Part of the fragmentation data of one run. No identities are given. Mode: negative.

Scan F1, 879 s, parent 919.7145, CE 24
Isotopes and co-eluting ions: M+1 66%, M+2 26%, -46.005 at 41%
741.609 1.00 / 742.607 0.60 / 158.974 0.29 / 115.920 0.28 / 916.087 0.24 / 492.351 0.22 / 151.072 0.20 / 667.115 0.19 /
245.802 0.19 / 457.781 0.19 / 249.129 0.18 / 81.884 0.16 / 426.086 0.16 / 101.058 0.15

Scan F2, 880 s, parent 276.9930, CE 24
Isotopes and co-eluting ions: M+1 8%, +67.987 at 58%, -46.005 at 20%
127.000 1.00 / 112.985 0.54 / 127.043 0.28 / 61.987 0.25 / 134.919 0.20 / 97.855 0.20 / 141.104 0.20

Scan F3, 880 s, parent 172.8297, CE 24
172.831 1.00 / 61.987 0.98 / 170.833 0.63 / 171.102 0.40 / 154.947 0.33 / 59.012 0.24 / 171.020 0.19 / 171.138 0.18 /
89.023 0.18 / 111.081 0.16 / 127.112 0.15 / 171.152 0.08 / 125.891 0.08

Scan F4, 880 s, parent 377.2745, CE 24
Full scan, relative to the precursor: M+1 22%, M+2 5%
92.073 1.00 / 61.987 0.81 / 373.034 0.63 / 80.813 0.53 / 52.809 0.43

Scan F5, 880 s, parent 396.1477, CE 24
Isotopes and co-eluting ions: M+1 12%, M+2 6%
311.170 1.00 / 312.171 0.29 / 61.987 0.29 / 339.201 0.13 / 146.965 0.08 / 380.308 0.07 / 370.262 0.07 / 161.921 0.07 /
153.081 0.06 / 97.993 0.06

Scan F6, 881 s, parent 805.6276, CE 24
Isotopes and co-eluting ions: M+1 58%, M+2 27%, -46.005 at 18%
281.250 1.00 / 627.525 1.00 / 255.233 0.81 / 628.524 0.52 / 759.616 0.35 / 282.253 0.32 / 61.987 0.31 / 745.566 0.23 /
777.558 0.20 / 488.178 0.16 / 440.751 0.15 / 276.074 0.14 / 60.017 0.12 / 61.998 0.12

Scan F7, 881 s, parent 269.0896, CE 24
59.013 1.00 / 267.233 0.22 / 236.097 0.18 / 237.871 0.11 / 162.178 0.10

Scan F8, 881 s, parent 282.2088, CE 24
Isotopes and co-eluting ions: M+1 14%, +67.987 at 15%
282.210 1.00 / 61.987 0.42 / 97.016 0.33 / 92.071 0.31 / 92.077 0.30 / 264.198 0.29 / 235.102 0.21 / 67.967 0.18 /
139.183 0.18

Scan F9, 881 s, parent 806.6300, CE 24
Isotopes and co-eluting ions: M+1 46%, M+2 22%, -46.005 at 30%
627.521 1.00 / 628.528 0.65 / 281.250 0.54 / 759.619 0.42 / 629.525 0.26 / 255.234 0.25 / 760.622 0.25 / 390.332 0.23 /
282.251 0.21 / 280.067 0.18 / 61.987 0.18

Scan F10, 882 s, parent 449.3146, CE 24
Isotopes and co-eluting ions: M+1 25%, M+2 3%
269.036 1.00 / 61.987 0.99 / 146.965 0.79 / 416.988 0.75 / 104.002 0.72 / 383.300 0.68 / 140.135 0.67 / 223.023 0.58 /
70.956 0.57

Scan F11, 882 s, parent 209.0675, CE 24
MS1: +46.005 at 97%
209.066 1.00 / 127.000 0.46 / 119.962 0.44 / 207.012 0.39 / 164.896 0.31 / 61.987 0.30 / 76.969 0.30 / 191.057 0.24 /
160.938 0.23 / 59.012 0.19 / 141.017 0.15 / 107.883 0.14 / 142.090 0.13

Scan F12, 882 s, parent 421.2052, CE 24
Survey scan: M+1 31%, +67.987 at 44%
339.201 1.00 / 61.987 0.44 / 340.205 0.26 / 310.004 0.16 / 92.076 0.15 / 390.466 0.13 / 220.251 0.11 / 112.074 0.11

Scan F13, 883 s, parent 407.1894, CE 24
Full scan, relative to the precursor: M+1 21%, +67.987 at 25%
339.201 1.00 / 325.185 0.84 / 340.202 0.29 / 326.190 0.20 / 92.076 0.12 / 106.077 0.12 / 92.071 0.12 / 217.125 0.11 /
167.851 0.11 / 146.966 0.11 / 61.987 0.10

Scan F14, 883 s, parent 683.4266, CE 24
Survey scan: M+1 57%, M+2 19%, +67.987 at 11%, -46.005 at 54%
505.325 1.00 / 92.075 0.67 / 506.323 0.45 / 405.139 0.27 / 281.686 0.24 / 182.056 0.21 / 127.074 0.20

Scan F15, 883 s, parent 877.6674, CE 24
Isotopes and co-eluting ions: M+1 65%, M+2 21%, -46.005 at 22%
699.556 1.00 / 642.348 0.64 / 146.964 0.57 / 331.690 0.52

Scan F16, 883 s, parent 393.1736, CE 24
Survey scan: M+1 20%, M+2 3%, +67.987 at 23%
59.013 1.00 / 325.185 0.24 / 311.170 0.17 / 61.987 0.09 / 326.188 0.04 / 146.965 0.03

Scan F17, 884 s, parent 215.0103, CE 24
61.987 1.00 / 215.010 0.96 / 213.186 0.72 / 213.149 0.28 / 59.013 0.23 / 197.992 0.14 / 126.955 0.11 / 131.069 0.11 /
128.035 0.09

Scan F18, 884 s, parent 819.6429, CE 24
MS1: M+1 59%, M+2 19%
627.522 1.00 / 281.250 0.91 / 628.524 0.52 / 759.616 0.42 / 255.234 0.24 / 760.624 0.20 / 506.606 0.18 / 588.881 0.18 /
547.881 0.18 / 588.086 0.17 / 188.895 0.17 / 661.745 0.17 / 253.067 0.15 / 63.982 0.15 / 57.974 0.13

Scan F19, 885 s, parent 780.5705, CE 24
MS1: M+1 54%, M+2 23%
61.987 1.00 / 92.075 0.14 / 704.449 0.14 / 142.829 0.14 / 146.067 0.13 / 199.821 0.13 / 478.178 0.13 / 91.910 0.12 /
129.909 0.11 / 115.841 0.11 / 85.890 0.10 / 62.985 0.09

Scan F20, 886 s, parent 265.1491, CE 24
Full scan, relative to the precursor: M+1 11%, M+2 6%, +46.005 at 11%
265.148 1.00 / 61.987 0.29 / 112.985 0.27 / 96.959 0.16 / 180.033 0.12 / 142.051 0.09 / 126.988 0.09

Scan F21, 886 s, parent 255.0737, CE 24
253.217 1.00 / 111.949 0.33

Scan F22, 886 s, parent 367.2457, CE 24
61.987 1.00 / 297.154 0.48 / 119.946 0.40 / 298.157 0.37 / 227.804 0.29 / 53.931 0.23 / 55.938 0.22

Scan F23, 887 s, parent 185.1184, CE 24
59.012 1.00 / 185.118 0.75 / 61.987 0.69 / 183.004 0.23 / 92.074 0.20 / 135.943 0.16 / 125.038 0.15 / 111.060 0.14 /
93.892 0.14 / 100.933 0.13

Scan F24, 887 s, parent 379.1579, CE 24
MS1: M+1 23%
311.170 1.00 / 297.154 0.21 / 312.172 0.12 / 61.987 0.10 / 146.966 0.09 / 253.265 0.07 / 92.075 0.06 / 87.020 0.05 /
124.832 0.05 / 82.039 0.04 / 68.922 0.04

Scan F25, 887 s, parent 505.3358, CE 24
59.013 1.00 / 459.327 0.15 / 445.356 0.08 / 460.332 0.07 / 339.200 0.06 / 146.965 0.05

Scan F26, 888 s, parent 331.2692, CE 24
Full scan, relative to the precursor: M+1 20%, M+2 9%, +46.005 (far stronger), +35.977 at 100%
331.268 1.00 / 112.984 0.85 / 61.987 0.40 / 127.000 0.24 / 205.143 0.24 / 77.106 0.22 / 160.835 0.20

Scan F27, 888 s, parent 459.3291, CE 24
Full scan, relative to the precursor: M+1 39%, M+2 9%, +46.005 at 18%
459.328 1.00 / 92.076 0.05 / 51.037 0.05 / 61.987 0.03 / 146.965 0.03 / 197.185 0.03 / 332.828 0.02 / 301.066 0.02 /
51.035 0.02 / 439.156 0.02 / 223.071 0.02

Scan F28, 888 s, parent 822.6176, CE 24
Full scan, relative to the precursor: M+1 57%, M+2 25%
61.987 1.00 / 629.525 0.05 / 326.233 0.04 / 92.075 0.04 / 194.774 0.03 / 139.029 0.03

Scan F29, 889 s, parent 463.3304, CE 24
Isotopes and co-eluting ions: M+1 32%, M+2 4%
59.013 1.00 / 61.987 0.45 / 311.170 0.18 / 461.335 0.12 / 146.965 0.10 / 203.952 0.09 / 360.803 0.09 / 94.960 0.09 /
159.816 0.08 / 180.029 0.08 / 116.088 0.08 / 123.848 0.08 / 62.089 0.07

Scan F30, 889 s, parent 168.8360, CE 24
83.024 1.00 / 61.987 0.66 / 168.836 0.37 / 59.012 0.12 / 125.096 0.04 / 151.868 0.04 / 160.185 0.04 / 130.875 0.04

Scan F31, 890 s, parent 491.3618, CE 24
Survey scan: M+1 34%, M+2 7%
325.186 1.00 / 61.987 0.76 / 319.103 0.64 / 135.848 0.61 / 76.009 0.58 / 92.073 0.56 / 168.928 0.56

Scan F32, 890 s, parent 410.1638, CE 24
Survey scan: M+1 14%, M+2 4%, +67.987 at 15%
325.185 1.00 / 326.188 0.24 / 61.987 0.22 / 92.073 0.13 / 92.078 0.09 / 65.968 0.09 / 218.924 0.09 / 173.031 0.08 /
67.960 0.08 / 116.874 0.08 / 57.970 0.06 / 51.968 0.06

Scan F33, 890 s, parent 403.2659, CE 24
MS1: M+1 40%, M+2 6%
403.266 1.00 / 61.987 0.42 / 92.073 0.26 / 269.036 0.26 / 174.994 0.20 / 92.077 0.18 / 239.988 0.15 / 213.962 0.15 /
144.997 0.15

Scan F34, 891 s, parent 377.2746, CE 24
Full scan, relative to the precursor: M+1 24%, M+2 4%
61.987 1.00 / 92.076 0.92 / 129.974 0.86 / 240.080 0.84 / 126.875 0.78 / 79.048 0.78 / 76.984 0.78 / 119.947 0.76

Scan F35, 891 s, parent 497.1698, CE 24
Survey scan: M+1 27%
497.170 1.00 / 61.987 0.22 / 146.965 0.18 / 92.073 0.15 / 99.894 0.11 / 71.896 0.11

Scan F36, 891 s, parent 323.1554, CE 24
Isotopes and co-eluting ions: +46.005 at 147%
323.154 1.00 / 255.233 0.46 / 61.987 0.45 / 191.056 0.33 / 119.946 0.22 / 232.052 0.20 / 99.978 0.19 / 89.997 0.15 /
54.058 0.14

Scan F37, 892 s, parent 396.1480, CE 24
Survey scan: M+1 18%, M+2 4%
311.169 1.00 / 312.173 0.28 / 61.987 0.26 / 339.201 0.12 / 146.965 0.08 / 83.049 0.06 / 326.190 0.06 / 325.954 0.06 /
342.217 0.06 / 151.949 0.05

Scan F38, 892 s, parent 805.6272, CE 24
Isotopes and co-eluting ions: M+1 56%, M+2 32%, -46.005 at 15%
627.522 1.00 / 281.249 0.50 / 628.520 0.36 / 759.626 0.34 / 255.234 0.32 / 760.620 0.29 / 61.987 0.19 / 282.253 0.17 /
744.559 0.17 / 144.903 0.15 / 128.089 0.13 / 121.944 0.13 / 92.074 0.13 / 231.132 0.13

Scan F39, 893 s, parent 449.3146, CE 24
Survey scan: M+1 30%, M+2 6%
61.987 1.00 / 269.035 0.63 / 146.964 0.58 / 311.172 0.53 / 444.962 0.50 / 184.939 0.48 / 124.134 0.48 / 335.146 0.44 /
125.937 0.42

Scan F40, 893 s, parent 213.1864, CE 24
213.186 1.00 / 61.987 0.74 / 180.034 0.31 / 197.992 0.30 / 168.989 0.25 / 59.012 0.19 / 124.957 0.18

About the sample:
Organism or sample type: Homo sapiens
Mass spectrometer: Thermo Q Exactive Orbitrap
Strain: K562
Material: cultured cells
Genotype: IFITM3 overexpression
Sample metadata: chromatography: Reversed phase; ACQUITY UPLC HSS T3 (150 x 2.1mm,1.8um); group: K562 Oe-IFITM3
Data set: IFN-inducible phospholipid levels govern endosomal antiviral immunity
